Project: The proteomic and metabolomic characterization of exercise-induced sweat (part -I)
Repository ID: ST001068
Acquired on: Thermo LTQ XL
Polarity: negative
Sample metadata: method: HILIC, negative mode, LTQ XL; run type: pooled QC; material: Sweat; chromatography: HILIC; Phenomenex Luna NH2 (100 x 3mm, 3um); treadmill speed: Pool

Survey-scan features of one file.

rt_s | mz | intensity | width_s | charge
47 | 270.946 | 5.3e4 | 4 | -
47 | 186.796 | 3.2e4 | 2 | -
48 | 216.962 | 2.3e5 | 2 | -
48 | 143.036 | 4.7e4 | 3 | -
48 | 186.824 | 2.7e4 | 2 | -
49 | 272.944 | 4.3e4 | 4 | -
49 | 137.025 | 2.6e5 | 5 | -
49 | 126.923 | 2.5e5 | 3 | -
49 | 124.925 | 2.3e5 | 3 | -
49 | 137.047 | 5.4e4 | 1 | -
51 | 189.057 | 5.6e4 | 1 | -
52 | 103.004 | 8.8e4 | 4 | -
52 | 157.015 | 7.5e5 | 6 | 1
52 | 113.025 | 5.3e5 | 5 | -
52 | 131.035 | 2.7e5 | 1 | -
53 | 117.056 | 3.3e5 | 2 | -
53 | 186.806 | 3.9e4 | 1 | -
53 | 100.961 | 7.2e4 | 9 | -
53 | 193.054 | 5.0e4 | 5 | -
53 | 129.056 | 3.1e5 | 4 | -
54 | 135.031 | 6.5e4 | 5 | -
54 | 257.070 | 9.9e4 | 4 | -
54 | 115.041 | 4.1e5 | 2 | -
54 | 209.067 | 1.1e5 | 3 | -
55 | 106.041 | 2.7e5 | 13 | -
55 | 171.067 | 4.2e4 | 2 | -
56 | 117.020 | 3.8e6 | 2 | 1
56 | 199.039 | 6.4e4 | 5 | -
57 | 128.959 | 3.0e4 | 1 | -
60 | 103.040 | 1.1e5 | 3 | -
61 | 257.070 | 3.6e4 | 5 | -
62 | 202.109 | 4.4e4 | 4 | -
63 | 100.961 | 4.4e4 | 6 | -
65 | 151.027 | 2.6e4 | 3 | -
66 | 205.024 | 4.6e4 | 1 | -
67 | 137.036 | 6.4e6 | 3 | 1
67 | 183.042 | 6.2e5 | 3 | 1
69 | 187.042 | 1.3e6 | 3 | 1
69 | 186.046 | 3.4e5 | 3 | -
69 | 175.010 | 1.0e5 | 3 | -
69 | 173.013 | 3.6e5 | 3 | -
69 | 188.093 | 9.5e4 | 3 | -
69 | 133.015 | 4.4e4 | 2 | -
69 | 221.012 | 1.1e5 | 1 | -
70 | 186.796 | 8.0e4 | 2 | -
71 | 227.068 | 4.0e5 | 3 | -
71 | 197.808 | 1.9e5 | 3 | -
71 | 195.812 | 1.7e5 | 3 | -
72 | 179.057 | 4.0e6 | 2 | 1
72 | 135.030 | 1.0e7 | 4 | 1
72 | 187.042 | 1.6e6 | 2 | -
72 | 186.046 | 4.0e5 | 2 | -
73 | 186.803 | 1.1e5 | 1 | -
74 | 138.039 | 5.3e4 | 2 | -
75 | 133.015 | 1.1e5 | 7 | -
76 | 186.817 | 5.7e4 | 1 | -
77 | 125.002 | 2.3e6 | 14 | -
77 | 126.999 | 6.9e5 | 14 | -
81 | 117.020 | 8.0e4 | 8 | -
81 | 126.005 | 6.6e4 | 10 | -
83 | 193.980 | 5.3e4 | 3 | -
84 | 215.033 | 2.2e5 | 5 | -
84 | 217.030 | 8.4e4 | 2 | -
84 | 186.820 | 3.8e4 | 1 | -
84 | 126.981 | 5.0e4 | 7 | -
84 | 106.923 | 4.6e4 | 6 | -
84 | 127.944 | 4.3e4 | 2 | -
85 | 173.013 | 1.0e5 | 3 | -
85 | 164.013 | 6.6e4 | 3 | -
85 | 140.976 | 3.7e5 | 4 | -
85 | 142.973 | 3.5e5 | 6 | -
85 | 144.970 | 1.2e5 | 5 | -
85 | 125.947 | 1.0e5 | 5 | -
85 | 123.950 | 9.3e4 | 7 | -
85 | 195.977 | 5.5e4 | 6 | -
86 | 179.056 | 4.3e4 | 2 | -
87 | 133.015 | 6.7e5 | 4 | 1
87 | 128.036 | 2.6e5 | 8 | -
87 | 187.042 | 2.6e5 | 6 | -
87 | 136.034 | 3.7e4 | 2 | -
87 | 186.046 | 9.5e4 | 5 | -
87 | 231.032 | 6.1e4 | 2 | -
87 | 241.120 | 5.1e4 | 2 | -
87 | 102.957 | 3.9e4 | 5 | -
88 | 183.042 | 3.1e4 | 4 | -
88 | 115.004 | 5.2e4 | 4 | -
90 | 160.062 | 8.8e4 | 3 | -
91 | 136.034 | 2.9e4 | 2 | -
92 | 186.810 | 3.6e4 | 2 | -
92 | 186.798 | 3.2e4 | 1 | -
96 | 263.081 | 5.6e4 | 3 | -
97 | 227.104 | 1.6e5 | 3 | -
100 | 186.812 | 3.6e4 | 2 | -
102 | 186.797 | 3.4e4 | 2 | -
104 | 175.025 | 2.5e5 | 4 | -
107 | 128.036 | 3.0e4 | 7 | -
107 | 186.801 | 3.3e4 | 2 | -
113 | 186.800 | 3.0e4 | 2 | -
114 | 187.042 | 3.9e4 | 3 | -
118 | 133.015 | 3.9e4 | 6 | -
119 | 145.015 | 7.2e4 | 3 | -
120 | 186.814 | 3.0e4 | 3 | -
121 | 186.790 | 3.6e4 | 2 | -
124 | 128.960 | 3.1e4 | 2 | -
129 | 186.817 | 3.5e4 | 1 | -
133 | 124.008 | 1.1e5 | 5 | -
133 | 257.071 | 3.7e4 | 2 | -
137 | 128.959 | 3.1e4 | 2 | -
142 | 146.046 | 1.2e5 | 4 | -
142 | 128.960 | 2.7e4 | 4 | -
144 | 257.070 | 2.5e4 | 2 | -
148 | 128.960 | 2.4e4 | 2 | -
148 | 257.070 | 2.7e4 | 2 | -
151 | 128.960 | 2.5e4 | 2 | -
152 | 100.961 | 5.2e4 | 28 | -
152 | 167.021 | 9.8e4 | 4 | -
157 | 257.070 | 3.1e4 | 3 | -
159 | 186.826 | 2.6e4 | 2 | -
159 | 186.808 | 2.9e4 | 2 | -
161 | 186.814 | 3.8e4 | 3 | -
162 | 186.799 | 3.4e4 | 2 | -
162 | 128.960 | 3.3e4 | 8 | -
164 | 247.042 | 9.1e4 | 5 | -
165 | 257.070 | 8.0e4 | 4 | -
165 | 249.039 | 4.2e4 | 1 | -
165 | 193.054 | 4.1e4 | 5 | -
168 | 340.107 | 7.8e4 | 3 | -
171 | 340.108 | 4.4e4 | 3 | -
172 | 100.961 | 5.4e4 | 7 | -
173 | 257.079 | 7.1e5 | 5 | 1
173 | 279.060 | 9.5e4 | 5 | -
173 | 128.036 | 1.9e7 | 6 | 1
173 | 174.041 | 6.4e5 | 6 | 1
173 | 196.023 | 6.3e4 | 10 | -
173 | 134.049 | 4.6e4 | 5 | -
175 | 186.793 | 3.1e4 | 2 | -
175 | 340.107 | 4.1e4 | 2 | -
177 | 133.014 | 2.9e4 | 1 | -
177 | 164.012 | 8.0e4 | 12 | -
178 | 229.084 | 2.9e4 | 2 | -
180 | 186.803 | 3.1e4 | 2 | -
180 | 247.042 | 5.6e4 | 6 | -
186 | 257.069 | 3.0e4 | 1 | -
187 | 186.795 | 3.3e4 | 4 | -
188 | 100.961 | 4.3e4 | 7 | -
192 | 257.069 | 2.9e4 | 3 | -
193 | 186.802 | 3.4e4 | 5 | -
194 | 128.960 | 2.8e4 | 6 | -
194 | 193.054 | 2.5e4 | 1 | -
197 | 193.054 | 4.2e4 | 7 | -
199 | 154.058 | 6.6e4 | 6 | -
199 | 257.070 | 6.0e4 | 10 | -
201 | 247.041 | 4.7e4 | 9 | -
203 | 128.960 | 2.6e4 | 3 | -
205 | 257.070 | 3.0e4 | 1 | -
206 | 186.806 | 3.4e4 | 3 | -
207 | 257.071 | 3.8e4 | 1 | -
209 | 186.794 | 3.0e4 | 2 | -
210 | 257.070 | 3.2e4 | 3 | -
213 | 247.041 | 3.8e4 | 4 | -
214 | 100.961 | 3.9e4 | 25 | -
214 | 137.036 | 3.8e4 | 2 | -
215 | 186.794 | 2.9e4 | 2 | -
215 | 257.070 | 7.6e4 | 6 | -
215 | 193.054 | 4.3e4 | 7 | -
217 | 137.036 | 4.5e4 | 2 | -
222 | 118.931 | 2.8e4 | 5 | -
227 | 137.036 | 3.3e4 | 4 | -
228 | 380.842 | 3.9e4 | 3 | -
228 | 118.931 | 3.9e4 | 5 | -
229 | 215.068 | 4.3e4 | 3 | -
232 | 115.004 | 3.0e4 | 2 | -
232 | 128.960 | 3.8e6 | 24 | -
232 | 296.883 | 1.3e5 | 16 | -
232 | 380.843 | 4.9e4 | 4 | -
232 | 130.958 | 2.9e5 | 24 | -
235 | 380.847 | 3.0e4 | 2 | -
236 | 212.921 | 2.6e5 | 21 | -
239 | 380.844 | 3.0e4 | 5 | -
240 | 129.963 | 9.2e4 | 21 | -
245 | 186.805 | 3.6e4 | 2 | -
245 | 274.055 | 4.9e4 | 8 | -
249 | 186.796 | 3.1e4 | 1 | -
253 | 186.801 | 2.9e4 | 1 | -
253 | 137.036 | 2.5e4 | 3 | -
257 | 186.807 | 2.7e4 | 1 | -
259 | 137.036 | 2.9e4 | 5 | -
261 | 129.056 | 2.6e4 | 2 | -
264 | 137.036 | 2.3e4 | 2 | -
268 | 196.947 | 3.3e4 | 3 | -
270 | 102.957 | 3.1e4 | 2 | -
272 | 112.997 | 4.7e4 | 2 | -
273 | 114.990 | 1.1e5 | 16 | -
274 | 186.812 | 3.8e4 | 1 | -
275 | 180.973 | 1.5e6 | 17 | -
275 | 316.948 | 5.1e5 | 14 | -
275 | 112.986 | 1.3e7 | 21 | -
275 | 248.961 | 9.3e5 | 16 | -
275 | 384.936 | 2.1e5 | 14 | -
276 | 520.911 | 1.1e5 | 8 | -
276 | 157.012 | 8.6e4 | 14 | -
278 | 113.989 | 2.8e5 | 19 | -
278 | 181.977 | 6.0e4 | 16 | -
278 | 452.923 | 1.7e5 | 13 | -
278 | 249.965 | 5.1e4 | 6 | -
279 | 112.997 | 7.5e4 | 5 | -
279 | 186.804 | 5.1e4 | 3 | -
282 | 102.957 | 3.9e4 | 1 | -
285 | 186.808 | 3.6e4 | 2 | -
288 | 128.036 | 3.7e4 | 2 | -
294 | 128.036 | 4.7e4 | 4 | -
300 | 186.807 | 2.8e4 | 2 | -
301 | 114.990 | 2.9e4 | 4 | -
302 | 128.036 | 3.4e4 | 6 | -
302 | 128.960 | 1.1e5 | 40 | -
305 | 186.798 | 3.2e4 | 3 | -
305 | 186.820 | 2.7e4 | 2 | -
308 | 186.809 | 2.8e4 | 3 | -
311 | 186.801 | 2.7e4 | 1 | -
313 | 186.821 | 2.6e4 | 3 | -
317 | 186.813 | 2.5e4 | 2 | -
318 | 113.989 | 2.9e4 | 5 | -
320 | 186.820 | 3.5e4 | 2 | -
320 | 128.036 | 2.9e4 | 1 | -
325 | 118.051 | 1.8e5 | 19 | -
325 | 123.062 | 9.9e4 | 8 | -
325 | 128.036 | 4.8e4 | 3 | -
327 | 257.070 | 6.8e4 | 4 | -
328 | 193.054 | 4.3e4 | 4 | -
330 | 128.036 | 3.2e4 | 2 | -
330 | 180.973 | 3.3e4 | 4 | -
336 | 180.973 | 3.8e4 | 7 | -
338 | 186.822 | 2.4e4 | 1 | -
339 | 121.030 | 1.8e4 | 2 | -
339 | 186.798 | 2.6e4 | 2 | -
340 | 128.036 | 2.5e4 | 1 | -
340 | 180.974 | 2.6e4 | 3 | -
342 | 186.798 | 3.4e4 | 3 | -
343 | 121.030 | 3.1e4 | 2 | -
344 | 172.023 | 1.3e5 | 6 | -
346 | 231.060 | 5.1e4 | 5 | -
346 | 104.036 | 3.6e6 | 3 | 1
346 | 108.043 | 3.2e5 | 3 | -
346 | 150.041 | 5.5e4 | 3 | -
347 | 131.047 | 2.0e5 | 3 | -
351 | 128.036 | 5.0e4 | 5 | -
354 | 257.071 | 5.3e4 | 1 | -
356 | 180.974 | 2.9e4 | 3 | -
358 | 128.036 | 2.9e4 | 1 | -
360 | 121.030 | 2.7e4 | 3 | -
365 | 121.030 | 2.0e4 | 1 | -
367 | 128.036 | 3.3e4 | 2 | -
372 | 128.960 | 6.3e4 | 7 | -
372 | 121.030 | 2.9e4 | 1 | -
374 | 174.041 | 3.3e4 | 1 | -
377 | 186.820 | 2.9e4 | 2 | -
379 | 220.094 | 9.1e4 | 3 | -
379 | 242.077 | 5.2e4 | 3 | -
379 | 174.089 | 2.2e6 | 2 | 1
379 | 131.083 | 1.8e5 | 2 | -
379 | 349.184 | 9.0e4 | 2 | -
382 | 128.036 | 2.2e4 | 1 | -
388 | 146.046 | 1.3e6 | 2 | 1
388 | 134.050 | 1.0e5 | 2 | -
388 | 191.020 | 9.0e4 | 2 | -
388 | 151.057 | 6.7e4 | 2 | -
388 | 152.060 | 1.4e6 | 2 | -
388 | 128.036 | 1.3e5 | 2 | -
392 | 154.063 | 1.2e6 | 5 | 1
392 | 128.960 | 4.3e4 | 3 | -
394 | 163.074 | 4.6e5 | 4 | -
394 | 186.789 | 2.9e4 | 2 | -
396 | 136.039 | 2.7e4 | 2 | -
396 | 128.036 | 3.3e4 | 3 | -
396 | 186.823 | 2.3e4 | 2 | -
397 | 132.031 | 1.5e6 | 3 | 1
397 | 137.041 | 1.2e6 | 3 | -
397 | 115.004 | 3.2e4 | 2 | -
398 | 191.020 | 3.4e4 | 2 | -
399 | 161.057 | 7.1e4 | 2 | -
400 | 121.030 | 2.3e4 | 2 | -
401 | 128.960 | 3.6e4 | 8 | -
404 | 194.928 | 5.0e5 | 2 | -
404 | 196.924 | 5.3e4 | 1 | -
406 | 121.030 | 2.8e4 | 1 | -
407 | 191.020 | 3.9e4 | 1 | -
409 | 121.030 | 3.0e4 | 1 | -
410 | 128.036 | 3.3e4 | 1 | -
410 | 203.068 | 2.8e4 | 1 | -
414 | 128.960 | 5.6e4 | 6 | -
414 | 128.036 | 2.6e4 | 1 | -
415 | 121.030 | 2.8e4 | 8 | -
422 | 154.062 | 2.9e4 | 2 | -
426 | 121.030 | 3.0e4 | 8 | -
427 | 186.797 | 2.5e4 | 2 | -
432 | 186.813 | 3.4e4 | 1 | -
432 | 118.052 | 4.4e4 | 12 | -
433 | 173.105 | 5.8e5 | 3 | -
433 | 219.110 | 2.3e5 | 3 | -
433 | 229.119 | 2.1e5 | 3 | -
433 | 183.113 | 5.9e5 | 3 | -
433 | 121.030 | 3.1e4 | 2 | -
434 | 247.031 | 2.5e5 | 3 | -
437 | 225.100 | 4.4e4 | 2 | -
440 | 186.810 | 3.3e4 | 2 | -
440 | 121.030 | 2.7e4 | 3 | -
442 | 154.063 | 2.4e4 | 3 | -
443 | 241.095 | 3.4e4 | 3 | -
444 | 121.030 | 2.7e4 | 2 | -
446 | 283.106 | 6.8e4 | 2 | -
447 | 154.063 | 3.9e4 | 3 | -
447 | 129.056 | 2.0e4 | 3 | -
448 | 121.030 | 2.2e4 | 2 | -
451 | 166.015 | 2.0e4 | 2 | -
453 | 211.084 | 4.5e4 | 3 | -
456 | 186.813 | 2.9e4 | 2 | -
457 | 121.030 | 2.8e4 | 2 | -
461 | 129.056 | 2.3e4 | 2 | -
462 | 186.811 | 3.1e4 | 3 | -
462 | 121.030 | 2.4e4 | 1 | -
465 | 186.788 | 2.9e4 | 2 | -
466 | 121.030 | 2.8e4 | 6 | -
468 | 118.051 | 3.0e4 | 4 | -
471 | 118.051 | 3.0e4 | 4 | -
472 | 186.824 | 2.5e4 | 2 | -
472 | 129.056 | 2.5e4 | 1 | -
476 | 121.030 | 2.8e4 | 7 | -
482 | 121.030 | 2.1e4 | 1 | -
484 | 128.035 | 2.4e4 | 1 | -
488 | 121.030 | 2.4e4 | 4 | -
488 | 159.980 | 4.0e4 | 6 | -
490 | 186.803 | 3.4e4 | 2 | -
491 | 158.979 | 2.7e5 | 7 | -
492 | 114.989 | 3.8e4 | 7 | -
492 | 121.030 | 3.3e4 | 3 | -
492 | 160.977 | 3.8e4 | 9 | -
497 | 121.030 | 2.4e4 | 3 | -
499 | 121.030 | 2.7e4 | 1 | -
501 | 128.960 | 4.2e4 | 19 | -
507 | 118.052 | 1.8e4 | 2 | -
508 | 121.030 | 2.8e4 | 5 | -
509 | 121.030 | 2.4e4 | 3 | -
510 | 118.051 | 2.7e4 | 1 | -
512 | 109.041 | 2.6e4 | 2 | -
513 | 186.805 | 3.0e4 | 2 | -
514 | 121.030 | 2.9e4 | 2 | -
516 | 121.030 | 2.2e4 | 1 | -
517 | 186.802 | 3.1e4 | 2 | -
519 | 121.030 | 2.9e4 | 12 | -
521 | 135.031 | 3.5e4 | 9 | -
523 | 129.056 | 2.7e4 | 2 | -
523 | 158.980 | 2.5e4 | 2 | -
524 | 186.802 | 2.9e4 | 2 | -
528 | 186.805 | 2.9e4 | 3 | -
528 | 129.056 | 2.3e4 | 4 | -
530 | 186.808 | 3.3e4 | 2 | -
532 | 107.025 | 2.2e4 | 2 | -
536 | 129.055 | 2.2e4 | 2 | -
538 | 109.041 | 2.2e4 | 5 | -
541 | 121.030 | 2.7e4 | 9 | -
542 | 186.812 | 2.2e4 | 1 | -
547 | 128.960 | 4.3e4 | 10 | -
549 | 109.041 | 2.8e4 | 4 | -
549 | 135.030 | 4.3e4 | 9 | -
550 | 100.961 | 1.6e4 | 2 | -
551 | 121.030 | 3.1e4 | 2 | -
553 | 121.030 | 2.8e4 | 5 | -
555 | 186.794 | 2.2e4 | 1 | -
557 | 136.052 | 2.4e4 | 4 | -
559 | 129.056 | 2.0e4 | 2 | -
562 | 121.030 | 2.8e4 | 4 | -
562 | 186.802 | 2.2e4 | 2 | -
563 | 107.025 | 2.0e4 | 3 | -
565 | 109.041 | 2.9e4 | 4 | -
565 | 135.030 | 3.6e4 | 12 | -
569 | 109.041 | 2.3e4 | 2 | -
570 | 121.030 | 3.1e4 | 4 | -
573 | 186.813 | 2.7e4 | 2 | -
574 | 121.030 | 3.3e4 | 34 | -
576 | 109.041 | 2.2e4 | 6 | -
577 | 129.056 | 1.9e4 | 1 | -
577 | 107.025 | 2.2e4 | 2 | -
581 | 107.026 | 2.8e4 | 2 | -
581 | 134.036 | 2.3e4 | 2 | -
582 | 186.815 | 2.2e4 | 3 | -
583 | 109.041 | 3.0e4 | 11 | -
584 | 136.051 | 1.7e4 | 3 | -
585 | 186.806 | 2.8e4 | 3 | -
586 | 107.025 | 2.2e4 | 4 | -
586 | 107.045 | 2.1e4 | 2 | -
588 | 134.037 | 1.9e4 | 2 | -
590 | 107.025 | 2.7e4 | 2 | -
590 | 136.052 | 2.5e4 | 2 | -
591 | 186.800 | 2.0e4 | 2 | -
594 | 136.052 | 2.0e4 | 2 | -
595 | 186.816 | 2.1e4 | 2 | -
597 | 109.041 | 3.5e4 | 8 | -
600 | 186.804 | 2.2e4 | 2 | -
601 | 134.037 | 1.6e4 | 2 | -
605 | 186.808 | 2.5e4 | 4 | -
